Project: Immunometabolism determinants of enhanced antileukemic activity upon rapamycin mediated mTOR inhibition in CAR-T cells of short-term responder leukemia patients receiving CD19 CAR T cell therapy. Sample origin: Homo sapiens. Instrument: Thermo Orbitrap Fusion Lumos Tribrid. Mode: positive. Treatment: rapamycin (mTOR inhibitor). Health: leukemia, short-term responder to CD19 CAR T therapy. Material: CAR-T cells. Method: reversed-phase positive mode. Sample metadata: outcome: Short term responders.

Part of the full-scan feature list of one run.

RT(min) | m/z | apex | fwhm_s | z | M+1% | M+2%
16.92 | 142.991 | 1.4e6 | 10 | - | - | -
16.92 | 334.912 | 1.2e6 | 6 | - | - | -
16.92 | 295.882 | 7.1e5 | 6 | - | - | -
16.92 | 361.873 | 5.9e5 | 5 | - | - | -
16.92 | 311.896 | 5.1e5 | 8 | - | - | -
16.92 | 259.935 | 5.1e5 | 6 | - | - | -
16.92 | 298.966 | 5.0e5 | 5 | - | - | -
16.92 | 167.986 | 4.9e5 | 8 | - | - | -
16.92 | 284.911 | 4.8e5 | 13 | - | - | -
16.92 | 289.890 | 4.7e5 | 10 | - | - | -
16.92 | 398.239 | 3.6e5 | 11 | - | - | -
16.92 | 179.143 | 3.5e5 | 5 | - | - | -
16.93 | 143.981 | 1.4e6 | 11 | - | - | -
16.93 | 112.519 | 1.3e6 | 2 | - | - | -
16.93 | 101.012 | 8.6e5 | 5 | - | - | -
16.93 | 114.016 | 7.5e5 | 9 | - | - | -
16.93 | 110.009 | 6.9e5 | 7 | - | - | -
16.93 | 161.970 | 6.6e5 | 6 | - | - | -
16.93 | 309.900 | 6.3e5 | 4 | - | - | -
16.93 | 158.986 | 6.2e5 | 11 | - | - | -
16.93 | 128.019 | 5.5e5 | 7 | - | - | -
16.93 | 174.957 | 5.3e5 | 4 | - | - | -
16.93 | 120.025 | 5.2e5 | 7 | - | - | -
16.93 | 811.603 | 4.9e5 | 11 | - | - | -
16.93 | 142.984 | 4.4e5 | 8 | - | - | -
16.93 | 745.558 | 3.9e5 | 5 | - | - | -
16.94 | 100.014 | 1.9e6 | 11 | - | - | -
16.94 | 101.509 | 1.5e6 | 11 | - | - | -
16.94 | 100.011 | 1.4e6 | 10 | - | - | -
16.94 | 111.520 | 1.1e6 | 13 | - | - | -
16.94 | 131.533 | 7.7e5 | 11 | - | - | -
16.94 | 185.983 | 7.2e5 | 9 | - | - | -
16.94 | 102.509 | 5.4e5 | 8 | - | - | -
16.94 | 190.979 | 3.6e5 | 13 | - | - | -
16.94 | 506.296 | 3.2e5 | 7 | - | - | -
16.95 | 156.991 | 1.6e6 | 14 | - | - | -
16.95 | 108.517 | 9.1e5 | 10 | - | - | -
16.95 | 145.954 | 8.5e5 | 10 | - | - | -
16.95 | 314.944 | 6.2e5 | 7 | - | - | -
16.95 | 101.010 | 5.7e5 | 11 | - | - | -
16.95 | 152.036 | 5.5e5 | 4 | - | - | -
16.95 | 346.186 | 5.1e5 | 11 | - | - | -
16.96 | 112.520 | 1.3e6 | 7 | - | - | -
16.96 | 165.991 | 1.2e6 | 10 | - | - | -
16.96 | 117.959 | 8.7e5 | 11 | - | - | -
16.96 | 300.878 | 5.7e5 | 7 | - | - | -
16.96 | 144.988 | 2.7e5 | 4 | - | - | -
16.97 | 275.912 | 9.6e5 | 6 | - | - | -
16.97 | 239.967 | 4.4e5 | 4 | - | - | -
16.97 | 400.764 | 4.2e5 | 8 | - | - | -
16.97 | 334.223 | 3.6e5 | 2 | - | - | -
16.97 | 187.985 | 3.6e5 | 6 | - | - | -
16.97 | 198.006 | 2.9e5 | 6 | - | - | -
16.97 | 299.089 | 2.7e5 | 8 | - | - | -
16.98 | 255.944 | 9.1e5 | 7 | - | - | -
16.98 | 143.997 | 8.1e5 | 8 | - | - | -
16.98 | 209.013 | 7.7e5 | 11 | - | - | -
16.98 | 102.536 | 7.0e5 | 8 | - | - | -
16.98 | 354.932 | 5.7e5 | 20 | - | - | -
16.98 | 104.107 | 5.3e5 | 4 | - | - | -
16.98 | 312.326 | 4.2e5 | 8 | - | - | -
16.98 | 269.248 | 4.0e5 | 9 | - | - | -
16.98 | 363.178 | 3.2e5 | 10 | - | - | -
16.99 | 168.066 | 1.7e6 | 69 | - | - | -
16.99 | 139.018 | 1.5e6 | 10 | - | - | -
16.99 | 111.039 | 8.9e5 | 8 | - | - | -
16.99 | 813.684 | 6.0e5 | 24 | 1 | 59 | -
16.99 | 758.566 | 5.7e5 | 13 | - | - | -
16.99 | 271.917 | 5.5e5 | 8 | - | - | -
16.99 | 154.005 | 4.4e5 | 7 | - | - | -
16.99 | 112.978 | 4.1e5 | 8 | - | - | -
16.99 | 467.225 | 3.8e5 | 10 | - | - | -
16.99 | 451.231 | 3.7e5 | 13 | - | - | -
16.99 | 422.762 | 3.5e5 | 3 | - | - | -
16.99 | 459.257 | 3.2e5 | 14 | - | - | -
16.99 | 161.096 | 3.1e5 | 16 | - | - | -
16.99 | 169.122 | 3.0e5 | 14 | - | - | -
16.99 | 426.218 | 3.0e5 | 12 | - | - | -
17.00 | 756.553 | 1.3e6 | 35 | - | - | -
17.00 | 454.426 | 1.1e6 | 15 | 1 | 32 | -
17.00 | 181.988 | 8.2e5 | 13 | - | - | -
17.00 | 343.286 | 5.7e5 | 13 | - | - | -
17.00 | 761.588 | 5.1e5 | 14 | - | - | -
17.00 | 531.408 | 2.9e5 | 5 | - | - | -
17.00 | 428.233 | 2.9e5 | 16 | - | - | -
17.00 | 419.168 | 2.8e5 | 8 | - | - | -
17.01 | 140.962 | 8.1e5 | 12 | - | - | -
17.01 | 112.967 | 7.8e5 | 27 | - | - | -
17.01 | 705.581 | 5.0e5 | 14 | - | - | -
17.01 | 351.142 | 3.2e5 | 11 | - | - | -
17.01 | 399.237 | 3.1e5 | 15 | - | - | -
17.01 | 531.278 | 3.0e5 | 16 | - | - | -
17.01 | 300.181 | 3.0e5 | 5 | - | - | -
17.01 | 479.262 | 2.9e5 | 8 | - | - | -
17.02 | 369.352 | 8.8e5 | 15 | - | - | -
17.02 | 237.185 | 3.3e5 | 9 | - | - | -
17.02 | 421.847 | 3.2e5 | 6 | - | - | -
17.02 | 787.668 | 3.0e5 | 11 | - | - | -
17.04 | 569.293 | 3.0e5 | 12 | - | - | -
17.04 | 421.220 | 2.7e5 | 13 | - | - | -
